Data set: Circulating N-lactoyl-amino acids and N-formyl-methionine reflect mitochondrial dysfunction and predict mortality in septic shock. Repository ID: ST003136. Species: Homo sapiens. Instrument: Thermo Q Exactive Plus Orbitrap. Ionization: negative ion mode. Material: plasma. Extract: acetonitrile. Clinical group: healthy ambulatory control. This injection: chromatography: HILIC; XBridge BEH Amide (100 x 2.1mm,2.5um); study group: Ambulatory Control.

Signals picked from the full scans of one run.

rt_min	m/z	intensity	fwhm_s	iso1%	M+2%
3.88	228.814	5.2e4	12	-	-
3.88	174.041	5.0e4	13	-	-
3.88	191.997	4.9e4	8	-	-
3.88	281.055	4.9e4	9	-	-
3.88	236.953	4.6e4	12	-	-
3.88	257.925	4.5e4	15	-	-
3.88	171.832	4.3e4	13	-	-
3.88	192.088	4.0e4	13	-	-
3.88	273.057	3.5e4	12	-	-
3.88	217.012	3.3e4	11	-	-
3.88	199.011	3.3e4	5	-	-
3.90	133.051	6.6e5	8	-	-
3.90	201.027	5.7e5	11	-	-
3.90	270.798	5.5e5	12	-	-
3.90	266.804	4.8e5	12	-	-
3.90	525.271	4.8e5	5	26	-
3.90	210.842	4.4e5	13	-	-
3.90	251.129	3.9e5	7	14	-
3.90	208.845	3.3e5	13	-	-
3.90	186.077	2.3e5	10	-	-
3.90	212.840	2.3e5	13	-	-
3.90	182.032	2.1e5	17	-	-
3.90	189.034	2.0e5	5	-	-
3.90	181.001	1.9e5	15	-	-
3.90	272.795	1.8e5	11	-	-
3.90	200.987	1.8e5	11	-	-
3.90	294.994	1.6e5	7	-	-
3.90	148.991	1.6e5	10	-	-
3.90	346.159	1.6e5	13	-	-
3.90	249.061	1.5e5	6	-	-
3.90	265.038	9.9e4	8	-	-
3.90	342.734	9.7e4	11	-	-
3.90	231.028	9.2e4	10	-	-
3.90	226.817	8.6e4	12	-	-
3.90	303.012	8.4e4	6	-	-
3.90	344.731	8.2e4	11	-	-
3.90	173.057	7.9e4	11	-	-
3.90	399.166	7.5e4	5	-	-
3.90	388.713	7.5e4	10	-	-
3.90	191.067	7.4e4	10	-	-
